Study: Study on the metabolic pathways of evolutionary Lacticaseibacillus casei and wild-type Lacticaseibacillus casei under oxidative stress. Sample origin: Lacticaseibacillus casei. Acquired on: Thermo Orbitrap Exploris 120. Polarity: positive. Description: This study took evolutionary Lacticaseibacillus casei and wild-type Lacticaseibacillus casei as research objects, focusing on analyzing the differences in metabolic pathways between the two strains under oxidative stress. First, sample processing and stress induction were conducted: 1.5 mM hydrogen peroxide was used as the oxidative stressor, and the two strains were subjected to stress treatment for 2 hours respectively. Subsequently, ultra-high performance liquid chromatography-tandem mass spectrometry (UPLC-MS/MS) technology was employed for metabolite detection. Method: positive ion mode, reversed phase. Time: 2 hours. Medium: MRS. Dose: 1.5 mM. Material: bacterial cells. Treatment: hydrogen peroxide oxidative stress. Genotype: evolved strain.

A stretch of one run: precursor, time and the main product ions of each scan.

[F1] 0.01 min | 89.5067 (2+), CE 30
m/z,intensidade
131.974,666
122.964,194
114.966,131
113.964,6928
112.967,128
98.512,305
96.009,137
89.507,567
87.505,268
87.004,6020
82.997,2170
78.500,517
77.999,9999
77.500,179
72.938,134
68.993,1893
57.486,145
42.034,2226

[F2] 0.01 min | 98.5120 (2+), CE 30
m/z,intensidade
131.974,777
113.964,6166
98.512,1549
96.935,179
96.010,231
89.507,1965
88.004,514
87.505,343
87.004,6669
82.997,1345
78.999,392
78.500,239
77.999,9999
74.650,170
72.619,158
68.993,1271
56.942,1093
56.925,167

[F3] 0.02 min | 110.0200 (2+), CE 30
m/z,intensidade
131.974,709
114.966,184
113.964,6796
110.020,156
99.013,195
98.512,2337
90.507,173
90.008,366
89.507,4970
88.004,163
87.505,278
87.004,5209
82.996,812
78.999,189
78.500,499
77.999,9999
77.500,189
68.993,2162

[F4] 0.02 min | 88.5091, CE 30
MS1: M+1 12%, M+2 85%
m/z,intensidade
87.004,6620
86.006,3122
82.997,1532
81.999,822
77.999,9999
77.001,4875
72.938,102
68.993,1369
67.996,541
65.992,105
46.065,205
42.034,3210

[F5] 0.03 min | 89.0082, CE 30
m/z,intensidade
87.004,5566
86.007,243
82.997,2759
77.999,9999
77.001,438
68.993,1905
65.949,147
42.034,2285

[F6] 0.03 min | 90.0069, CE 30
m/z,intensidade
88.004,740
87.004,5966
83.997,321
82.997,2352
78.999,442
77.999,9999
68.993,1525
42.034,1955

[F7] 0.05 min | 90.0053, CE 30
m/z,intensidade
88.004,521
87.004,6274
82.997,2084
78.999,613
77.999,9999
68.993,1416
42.034,2324

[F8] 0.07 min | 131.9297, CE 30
m/z,intensidade
131.930,639
114.055,111
113.964,5336
108.914,108
90.948,736
90.903,687
89.940,120
88.004,188
87.044,118
86.096,9999
86.060,156
72.937,1228
69.070,144

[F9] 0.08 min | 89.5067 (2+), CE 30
m/z,intensidade
131.974,600
122.964,169
114.965,148
113.964,6596
112.967,168
98.512,352
89.507,715
87.506,371
87.004,6108
83.497,118
82.996,2136
78.500,458
77.999,9999
77.500,312
68.993,1481
57.486,143
44.050,182
42.034,1955

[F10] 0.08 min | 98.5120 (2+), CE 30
m/z,intensidade
120.928,525
113.964,5165
110.863,649
98.512,1888
89.507,2069
88.004,1319
87.004,7216
82.997,1443
78.999,1011
78.500,679
77.999,9999
77.500,751
68.993,793
59.240,532
56.965,834
56.942,662
52.022,586
49.719,545

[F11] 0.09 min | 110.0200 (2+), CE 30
m/z,intensidade
131.974,759
114.965,156
113.964,5082
99.512,319
99.013,215
98.512,2256
90.507,281
90.008,330
89.507,4377
88.004,345
87.505,316
87.004,5995
82.997,776
78.999,326
78.500,494
77.999,9999
77.500,219
68.993,1380

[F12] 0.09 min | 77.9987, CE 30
m/z,intensidade
77.999,9999
72.937,3620
71.580,2290
44.423,2414
42.034,5302

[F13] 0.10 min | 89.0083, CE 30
m/z,intensidade
87.004,6332
86.006,236
82.997,2040
81.999,138
77.999,9999
77.001,805
68.993,1315
42.034,2368

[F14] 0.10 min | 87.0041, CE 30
m/z,intensidade
87.004,9999
85.007,5013
77.999,6899
70.065,5048
69.070,9571
69.033,8300
59.049,7004
49.962,3716
46.065,7104
45.034,6921
44.050,7597
43.018,5379
42.034,7545

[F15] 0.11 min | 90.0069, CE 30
m/z,intensidade
88.004,564
87.004,6752
82.997,2146
78.999,445
77.999,9999
72.938,110
68.993,1221
44.049,145
42.034,2241

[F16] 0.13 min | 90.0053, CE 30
m/z,intensidade
88.004,622
87.004,6030
82.997,1933
78.999,361
77.999,9999
68.993,1193
44.050,117
42.034,2069

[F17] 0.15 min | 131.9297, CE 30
m/z,intensidade
131.930,513
113.964,4357
90.947,409
90.903,616
89.940,171
88.004,124
87.044,116
86.096,9999
86.060,154
72.937,1299
69.070,170

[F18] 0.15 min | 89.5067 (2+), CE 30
m/z,intensidade
131.974,665
122.964,155
113.964,6786
112.967,176
98.512,391
89.507,522
87.506,343
87.004,7128
86.506,136
82.997,1955
78.500,428
77.999,9999
77.500,184
69.494,144
68.993,1648
66.491,146
44.049,133
42.034,2092

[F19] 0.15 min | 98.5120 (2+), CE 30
m/z,intensidade
131.974,702
123.301,507
113.964,5341
98.512,872
89.507,2519
88.004,1399
87.505,482
87.004,6083
82.996,1212
81.070,450
78.998,738
77.999,9999
71.049,1372
60.865,486
51.433,434
50.057,453

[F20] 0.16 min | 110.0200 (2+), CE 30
m/z,intensidade
131.974,760
114.966,177
113.964,5082
99.512,347
99.014,223
98.512,2350
90.507,298
90.008,353
89.507,4519
88.004,423
87.505,387
87.004,6523
82.997,726
78.999,331
78.500,488
77.999,9999
77.500,201
68.993,1239

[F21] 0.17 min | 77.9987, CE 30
m/z,intensidade
77.999,9999
48.372,3130
48.310,2175
42.034,4824

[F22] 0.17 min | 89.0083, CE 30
m/z,intensidade
87.004,6430
86.006,378
82.997,2123
77.999,9999
77.001,649
68.993,1167
42.034,2035

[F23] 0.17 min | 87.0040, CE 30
m/z,intensidade
87.004,9999
85.007,5925
77.999,9629
70.065,6608
69.070,7601
59.049,8825
46.065,4882
45.033,6323
43.018,5967
42.034,5793

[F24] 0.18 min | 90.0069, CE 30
m/z,intensidade
88.004,467
87.004,6669
83.996,109
82.997,1886
78.999,610
77.999,9999
68.993,1155
44.049,248
42.034,2087

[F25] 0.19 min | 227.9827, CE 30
m/z,intensidade
215.066,3542
164.111,3398
163.940,3820
145.930,4482
100.112,9999
86.096,4079
55.012,4482

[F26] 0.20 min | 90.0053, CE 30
m/z,intensidade
88.004,529
87.004,5751
83.997,220
82.997,1886
78.999,652
77.999,9999
72.938,113
68.994,1196
44.049,122
42.034,2033

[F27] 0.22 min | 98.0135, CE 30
m/z,intensidade
87.004,5722
86.007,433
82.997,1261
77.999,9999
70.065,476
68.994,500
56.942,511
42.034,1021

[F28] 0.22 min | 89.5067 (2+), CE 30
m/z,intensidade
131.974,557
122.964,190
114.966,104
113.964,6230
112.967,133
98.512,377
96.009,144
89.507,579
87.505,406
87.004,6747
86.506,128
82.997,1833
78.500,354
77.999,9999
68.993,1224
57.486,215
44.050,131
42.034,1786

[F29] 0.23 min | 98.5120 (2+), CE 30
m/z,intensidade
131.974,1120
113.964,5839
100.076,822
98.512,1205
89.507,2408
88.004,969
87.004,6708
82.997,1481
80.623,634
77.999,9999
71.049,1608
70.065,676
69.033,597
68.994,887
67.379,596
56.942,701
55.715,549
53.860,570

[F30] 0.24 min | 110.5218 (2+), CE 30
m/z,intensidade
133.975,477
131.974,751
115.964,603
113.964,5297
99.512,2070
98.512,2452
90.507,1775
90.008,408
89.507,4133
88.004,2163
87.505,393
87.004,6381
83.997,312
82.997,912
78.999,2002
78.500,658
77.999,9999
68.993,1282
